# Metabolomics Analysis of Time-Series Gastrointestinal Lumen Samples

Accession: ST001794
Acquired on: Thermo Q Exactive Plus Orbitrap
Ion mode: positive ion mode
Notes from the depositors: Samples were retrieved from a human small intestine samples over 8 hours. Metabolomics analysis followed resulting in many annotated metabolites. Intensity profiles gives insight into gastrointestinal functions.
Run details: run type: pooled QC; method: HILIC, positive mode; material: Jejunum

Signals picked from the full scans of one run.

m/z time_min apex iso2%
102.1280 4.12 1.4e6 -
214.0363 4.14 2.9e5 -
214.1488 4.15 6.0e5 -
240.0984 4.15 2.5e5 -
174.0917 4.16 3.5e5 -
74.0966 4.16 1.7e6 -
101.0793 4.19 5.9e5 -
344.2805 4.19 2.6e5 -
124.0396 4.20 4.8e5 -
347.1862 4.20 3.3e5 -
123.1004 4.21 6.7e5 -
392.2441 4.21 3.4e5 -
252.1100 4.21 2.4e5 -
356.2805 4.21 9.1e5 -
301.1191 4.21 8.7e5 -
109.0844 4.21 3.5e5 -
86.0966 4.21 2.3e5 -
214.0360 4.22 3.7e5 -
89.0599 4.22 2.3e5 -
123.1000 4.23 8.1e5 -
342.2648 4.23 7.8e5 -
214.1500 4.23 4.5e5 -
239.1184 4.26 2.8e5 -
152.1074 4.26 3.8e5 -
88.1123 4.27 1.1e6 -
118.0655 4.28 2.4e6 -
151.0969 4.28 8.0e5 -
61.0400 4.28 7.3e5 -
102.1280 4.29 1.5e6 -
257.1141 4.29 2.5e5 -
314.2333 4.29 2.3e5 -
74.0966 4.29 1.7e6 -
214.1464 4.29 5.7e5 -
108.0810 4.30 1.3e6 -
60.0447 4.30 9.6e5 -
214.0361 4.30 3.5e5 -
88.1123 4.31 1.2e6 -
123.1000 4.31 8.8e5 -
92.0371 4.32 2.6e5 -
60.0447 4.33 9.1e5 -
74.0966 4.37 1.5e6 -
101.0793 4.37 5.4e5 -
306.1194 4.37 2.1e5 -
406.1871 4.38 2.9e5 -
102.1280 4.39 1.6e6 -
412.3068 4.39 3.9e5 -
77.0388 4.40 1.5e6 -
214.0330 4.40 6.5e5 -
88.1123 4.40 1.2e6 -
118.0865 4.41 2.3e5 -
212.1037 4.42 9.6e5 -
135.0920 4.42 4.9e5 -
230.1410 4.42 3.3e5 -
79.0214 4.42 3.1e5 -
100.1123 4.42 4.9e5 -
80.1342 4.43 2.3e5 -
151.0970 4.44 8.2e5 -
302.2335 4.45 1.8e6 -
92.0371 4.45 2.8e5 -
303.1347 4.45 2.3e5 -
74.0966 4.45 1.5e6 -
328.2491 4.45 1.2e6 -
163.1332 4.45 1.1e6 -
60.0447 4.45 8.7e5 -
316.2492 4.45 3.9e5 -
118.0865 4.45 2.3e5 -
501.3370 4.46 1.7e6 5
102.1280 4.46 1.5e6 -
466.2998 4.47 2.0e6 -
484.3104 4.47 1.0e6 -
529.3685 4.47 7.9e5 -
80.1343 4.47 6.8e5 -
506.2925 4.47 4.7e5 -
237.0699 4.48 8.6e5 -
97.0763 4.49 9.0e5 -
197.0674 4.49 4.5e5 -
74.0966 4.50 1.7e6 -
170.0605 4.50 3.2e5 -
102.1280 4.51 1.8e6 -
245.0927 4.51 6.6e5 -
214.1489 4.51 5.5e5 -
214.1092 4.51 2.7e5 -
114.0917 4.52 4.1e5 -
192.1026 4.52 3.3e5 -
176.0711 4.52 2.0e6 -
214.0999 4.52 9.7e5 -
81.0337 4.52 3.6e5 -
289.0562 4.52 3.3e5 -
77.0388 4.53 1.5e6 -
88.1123 4.53 1.1e6 -
453.3448 4.53 1.1e6 -
86.0602 4.53 2.7e5 -
147.0768 4.53 2.2e5 -
314.2334 4.54 9.8e5 -
338.2334 4.54 2.5e5 -
227.0670 4.55 3.7e5 -
386.2912 4.56 1.6e6 -
151.0619 4.56 9.3e5 -
283.1044 4.56 8.8e5 -
472.3047 4.56 1.2e6 6
